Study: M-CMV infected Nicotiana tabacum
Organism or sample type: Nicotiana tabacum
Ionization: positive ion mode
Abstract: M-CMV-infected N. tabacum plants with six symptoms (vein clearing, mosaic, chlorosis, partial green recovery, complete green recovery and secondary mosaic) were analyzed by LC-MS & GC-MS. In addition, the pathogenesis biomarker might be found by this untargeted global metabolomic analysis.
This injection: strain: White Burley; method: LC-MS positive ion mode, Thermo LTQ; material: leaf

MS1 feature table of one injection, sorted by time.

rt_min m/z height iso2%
0.63 494.8 1.4e4 -
0.63 947.7 1.4e4 -
0.63 908.9 1.4e4 -
0.64 616.7 5.4e4 -
0.64 450.8 5.3e4 -
0.64 522.6 5.3e4 -
0.64 608.7 5.1e4 -
0.64 378.9 4.3e4 -
0.64 602.7 4.2e4 -
0.64 702.5 3.9e4 -
0.64 259.0 3.6e4 -
0.64 684.5 3.4e4 -
0.64 536.9 3.2e4 -
0.64 704.7 3.2e4 -
0.64 612.7 3.1e4 -
0.64 954.6 3.1e4 -
0.64 786.6 3.0e4 -
0.64 514.7 2.9e4 -
0.64 295.0 2.8e4 -
0.64 776.8 2.6e4 -
0.64 643.0 2.6e4 -
0.64 768.6 2.5e4 -
0.64 428.7 2.5e4 -
0.64 536.0 2.5e4 -
0.64 614.8 2.5e4 -
0.64 784.1 2.5e4 -
0.64 692.6 2.4e4 -
0.64 682.6 2.3e4 -
0.64 815.4 2.2e4 -
0.64 820.5 2.2e4 -
0.64 926.3 2.1e4 -
0.64 653.9 2.1e4 -
0.64 665.8 2.0e4 -
0.64 696.8 2.0e4 -
0.64 982.4 2.0e4 -
0.64 858.8 2.0e4 -
0.64 662.9 1.9e4 -
0.64 766.8 1.9e4 -
0.64 860.4 1.9e4 -
0.64 842.7 1.9e4 -
0.64 770.5 1.8e4 -
0.64 872.6 1.8e4 -
0.64 607.8 1.8e4 -
0.64 850.8 1.8e4 -
0.64 974.6 1.8e4 -
0.64 945.8 1.7e4 -
0.64 584.4 1.7e4 -
0.64 852.6 1.7e4 -
0.64 745.5 1.7e4 -
0.64 818.0 1.6e4 -
0.64 997.6 1.5e4 -
0.64 808.7 1.5e4 -
0.64 896.3 1.4e4 -
0.64 754.9 1.4e4 -
0.64 755.9 1.3e4 -
0.65 223.1 5.9e4 -
0.65 100.0 5.5e4 -
0.65 211.1 5.3e4 -
0.65 325.2 4.9e4 -
0.65 144.1 4.3e4 -
0.65 182.1 4.3e4 -
0.65 285.0 4.2e4 -
0.65 575.7 3.8e4 26
0.65 190.5 2.9e4 -
0.65 432.9 2.8e4 -
0.65 345.0 2.5e4 -
0.65 891.3 2.5e4 -
0.65 950.8 2.5e4 -
0.65 703.8 2.5e4 -
0.65 647.2 2.4e4 -
0.65 827.7 2.4e4 -
0.65 708.7 2.4e4 -
0.65 833.2 2.3e4 -
0.65 623.9 2.2e4 -
0.65 929.5 2.2e4 -
0.65 812.2 2.2e4 -
0.65 888.7 2.1e4 -
0.65 530.9 2.0e4 -
0.65 971.6 2.0e4 -
0.65 622.8 2.0e4 -
0.65 914.9 1.9e4 -
0.65 862.1 1.9e4 -
0.65 749.6 1.9e4 -
0.65 836.6 1.8e4 -
0.65 560.8 1.8e4 -
0.65 924.2 1.8e4 -
0.65 856.0 1.7e4 -
0.65 980.5 1.7e4 -
0.65 664.0 1.7e4 -
0.65 814.3 1.7e4 -
0.65 637.7 1.7e4 -
0.65 857.0 1.6e4 -
0.65 644.8 1.5e4 -
0.65 874.7 1.5e4 -
0.65 729.6 1.5e4 -
0.65 717.7 1.5e4 -
0.65 848.1 1.5e4 -
0.65 563.9 1.4e4 -
0.65 640.8 1.4e4 -
0.65 952.6 1.4e4 -
0.65 817.3 1.3e4 -
0.65 793.7 1.3e4 -
0.65 156.1 5.5e4 -
0.65 368.9 4.7e4 -
0.65 264.4 4.3e4 -
0.65 834.6 3.0e4 -
0.65 869.3 3.0e4 -
0.65 342.2 2.9e4 -
0.65 194.1 2.8e4 -
0.65 994.9 2.8e4 -
0.65 662.4 2.4e4 -
0.65 960.5 2.4e4 -
0.65 867.6 2.1e4 -
0.65 772.4 2.0e4 -
0.65 959.6 2.0e4 -
0.65 976.8 1.7e4 -
0.65 902.0 1.7e4 -
0.65 723.8 1.6e4 -
0.65 486.5 1.5e4 -
0.66 330.0 4.4e4 -
0.67 320.1 4.4e4 -
0.67 321.0 4.2e4 8
0.67 270.1 1.4e4 -
0.67 338.2 5.0e4 -
0.67 277.1 3.6e4 -
0.68 152.1 4.4e4 -
0.68 186.1 3.8e4 -
0.68 306.1 2.9e4 -
0.68 286.0 2.6e4 -
0.68 300.0 2.5e4 -
0.68 250.1 2.0e4 -
0.69 368.0 3.0e4 -
0.69 251.2 3.0e4 -
0.69 349.3 2.7e4 -
0.69 391.8 2.0e4 -
0.69 248.2 1.3e4 -
0.69 350.0 7.8e4 -
0.69 332.1 5.2e4 -
0.69 355.4 5.0e4 -
0.69 328.1 1.5e4 -
0.70 180.1 5.6e4 -
0.70 181.1 5.1e4 -
0.70 194.9 5.0e4 -
0.70 325.1 4.7e4 24
0.70 220.1 4.5e4 -
0.70 176.1 4.0e4 -
0.70 153.1 3.2e4 -
0.70 127.1 2.5e4 -
0.70 367.3 2.1e4 -
0.70 97.0 1.5e4 -
0.70 140.1 1.5e4 -
0.71 177.1 7.1e4 -
0.71 228.1 6.1e4 -
0.71 325.2 4.0e4 27
0.71 166.1 3.7e4 -
0.71 219.0 3.1e4 -
0.71 249.2 1.5e4 -
0.71 82.8 2.1e4 -
0.71 159.1 2.1e4 -
0.72 129.1 3.6e4 -
0.72 256.2 1.9e4 -
0.72 298.1 1.7e4 -
0.73 100.0 3.4e4 -
0.73 179.2 7.2e4 -
0.73 373.4 5.8e4 -
0.73 360.1 4.3e4 -
0.73 125.0 2.1e4 -
0.73 372.3 1.8e4 -
0.74 246.3 7.5e4 -
0.74 203.1 4.4e4 -
0.74 110.1 3.7e4 -
0.74 111.0 2.8e4 -
0.74 311.3 2.0e4 -
0.74 376.3 1.7e4 -
0.74 296.1 1.4e4 -
0.75 416.3 2.4e4 -
0.75 393.7 2.0e4 -
0.75 532.2 1.9e4 -
0.75 850.0 3.1e4 -
0.75 269.1 1.6e4 -
0.75 307.3 1.4e4 -
0.76 308.0 5.7e4 -
0.76 370.2 5.1e4 -
0.76 687.8 1.3e4 -
0.77 255.1 4.5e4 -
0.77 222.1 3.7e4 -
0.77 107.0 2.5e4 -
0.77 276.2 2.0e4 -
0.77 394.0 1.8e4 -
0.77 161.2 5.2e4 -
0.77 278.2 2.5e4 -
0.77 114.1 1.7e4 -
0.79 225.0 5.0e4 -
0.80 401.7 4.7e4 -
0.80 309.8 3.4e4 16
0.80 224.2 2.1e4 -
0.80 215.1 2.0e4 -
0.80 302.2 1.8e4 -
0.80 165.1 1.6e4 -
0.81 242.1 7.1e4 -
0.81 183.2 1.9e4 -
0.81 240.1 2.2e4 -
0.81 401.2 1.9e4 -
0.82 247.9 4.9e4 -
0.83 218.2 1.5e4 -
0.84 269.1 2.3e4 -
0.84 369.4 1.7e4 -
0.84 244.2 3.0e4 -
0.84 306.1 2.9e4 -
0.84 295.4 2.4e4 -
0.84 91.9 2.0e4 -
0.86 182.1 6.7e4 -
0.86 190.2 4.8e4 -
0.86 101.0 3.1e4 -
0.86 138.0 2.9e4 -
0.86 265.3 2.5e4 -
0.86 143.1 2.3e4 -
0.86 266.1 1.7e4 -
0.86 264.3 5.1e4 -
0.86 278.5 5.0e4 -
0.87 267.2 2.9e4 -
0.88 236.0 2.7e4 -
0.88 285.7 1.6e4 -
0.88 157.0 6.9e4 -
0.88 472.8 4.2e4 -
0.88 167.0 3.9e4 -
0.88 436.9 3.1e4 13
0.88 472.1 1.6e4 -
0.88 285.3 1.4e4 -
0.89 340.1 5.8e4 -
0.89 325.1 1.8e4 -
0.89 456.9 1.7e4 -
0.90 192.1 2.2e4 -
0.90 245.2 1.4e4 -
0.90 123.1 2.3e4 -
0.90 380.0 1.7e4 -
0.90 293.2 1.4e4 -
0.90 610.2 1.4e4 -
0.91 246.3 6.9e4 -
0.91 270.1 2.0e4 -
0.91 441.0 1.8e4 -
0.92 270.9 6.6e4 -
0.92 208.9 4.3e4 -
0.92 208.2 2.5e4 -
0.92 414.1 2.3e4 -
0.92 316.1 1.8e4 -
0.92 369.1 1.7e4 -
0.92 206.2 4.2e4 -
0.92 413.9 4.1e4 -
0.92 217.1 2.6e4 -
0.92 196.0 2.3e4 -
0.92 307.1 1.4e4 -
0.93 284.1 2.5e4 -
0.94 132.1 4.8e4 -
0.94 247.3 4.2e4 -
0.94 303.2 3.2e4 -
0.94 212.1 1.8e4 -
0.95 200.1 2.3e4 -
0.95 341.2 1.8e4 -
0.95 122.0 1.7e4 -
0.95 179.1 3.4e4 -
0.95 88.1 3.0e4 -
0.96 292.0 3.7e4 -
0.97 396.0 3.3e4 -
0.97 234.1 2.7e4 -
0.97 395.2 2.0e4 -
0.97 397.0 1.5e4 -
0.97 178.0 1.4e4 -
0.97 487.2 7.2e4 3
0.97 220.1 4.6e4 -
0.97 360.9 3.0e4 -
0.98 191.1 1.9e4 -
0.99 219.1 5.3e4 -
0.99 174.1 2.1e4 -
0.99 233.2 1.7e4 -
0.99 117.0 1.7e4 -
1.01 346.1 3.5e4 -
1.02 217.1 3.8e4 -
1.02 101.0 3.0e4 -
1.02 139.1 2.9e4 -
1.02 477.4 1.7e4 -
1.02 295.0 1.6e4 -
1.03 86.0 3.5e4 -
1.03 253.1 1.4e4 -
1.04 189.1 4.1e4 -
1.05 295.9 2.4e4 -
1.05 195.1 2.0e4 -
1.05 244.2 7.0e4 -
1.05 134.1 1.7e4 -
1.06 238.2 3.4e4 -
1.06 252.0 1.4e4 -
1.07 182.0 4.0e4 -
1.07 245.1 3.2e4 -
1.07 192.1 2.9e4 -
1.07 194.1 1.6e4 -
1.07 513.4 1.9e4 -
1.08 230.0 1.6e4 -
1.09 448.2 3.3e4 -
1.09 128.2 1.4e4 -
1.09 284.1 2.2e4 -
1.10 130.1 3.5e4 -
1.10 298.0 3.3e4 -
1.10 316.1 1.3e4 -
1.11 427.0 7.1e4 11
1.11 222.0 6.8e4 -
1.11 263.2 2.3e4 -
1.11 221.3 2.1e4 -
1.11 232.0 2.0e4 -
1.11 295.2 1.9e4 -
1.11 99.1 1.7e4 -
1.11 333.0 1.5e4 -
1.11 435.2 1.4e4 -
1.11 297.0 4.5e4 -
1.11 301.1 1.4e4 -
1.12 175.1 3.9e4 -
1.12 107.1 3.7e4 -
1.12 510.1 2.3e4 -
1.12 415.1 2.1e4 -
1.12 513.1 1.9e4 -
1.13 225.8 7.3e4 -
1.13 661.8 6.3e4 -
1.13 608.3 5.8e4 -
1.13 431.1 3.8e4 -
1.13 607.1 2.4e4 -
1.13 403.1 2.4e4 -
1.13 511.0 2.2e4 -
1.13 475.9 2.1e4 -
1.13 610.3 1.6e4 -
1.13 124.1 6.4e4 -
1.13 303.6 3.0e4 -
1.13 402.7 2.3e4 -
1.13 225.3 1.6e4 -
1.14 142.2 5.2e4 -
1.15 119.0 3.7e4 -
1.15 261.3 1.6e4 -
1.15 148.1 1.5e4 -
1.15 339.3 1.4e4 -
1.16 342.2 7.8e4 -
1.16 114.1 6.7e4 -
1.16 229.3 5.7e4 -
1.16 314.1 5.0e4 25
1.16 286.0 4.5e4 -
1.16 215.1 4.2e4 -
1.16 344.2 3.4e4 -
1.16 160.2 2.8e4 -
1.16 202.1 1.7e4 -
1.16 216.2 1.6e4 -
1.16 231.2 1.4e4 -
1.16 589.1 4.6e4 -
1.16 423.3 3.0e4 -
1.16 364.1 2.9e4 -
1.16 197.1 1.8e4 -
1.17 235.3 5.9e4 -
1.17 440.8 4.6e4 -
1.17 391.2 3.5e4 -
1.17 322.0 2.5e4 -
1.17 319.3 1.9e4 -
1.17 246.2 1.9e4 -
1.18 591.6 1.4e4 -
1.18 448.6 1.3e4 -
1.19 206.1 2.6e4 -
1.19 227.1 1.7e4 -
1.20 90.2 1.8e4 -
1.20 179.1 5.1e4 -
1.20 88.0 2.9e4 -
1.20 124.9 2.0e4 -
1.20 245.8 1.4e4 -
1.23 195.1 5.3e4 -
1.23 355.0 1.5e4 -
1.24 110.7 6.1e4 -
1.25 360.4 5.4e4 -
1.25 158.3 1.6e4 -
1.25 80.2 2.3e4 -
1.26 172.1 4.1e4 -
1.26 215.1 3.2e4 -
1.26 110.2 2.9e4 -
1.26 440.3 2.8e4 -
1.26 174.2 1.9e4 -
1.26 190.1 1.8e4 -
1.27 170.1 4.1e4 -
1.27 144.1 4.1e4 -
1.27 438.0 4.0e4 -
1.27 193.0 3.9e4 -
1.27 138.1 3.5e4 -
1.27 352.2 2.7e4 -
1.27 401.8 2.4e4 -
1.27 522.1 2.2e4 -
1.27 247.0 2.0e4 -
1.27 316.1 5.6e4 -
1.27 295.9 2.4e4 -
1.27 353.6 1.7e4 -
1.28 354.2 2.2e4 -
1.29 513.4 1.7e4 -
1.29 439.1 2.3e4 -
1.29 95.4 1.9e4 -
1.29 346.3 1.6e4 -
1.30 344.2 2.5e4 -
1.30 321.3 2.4e4 -
1.31 160.3 4.1e4 -
1.31 297.2 2.0e4 -
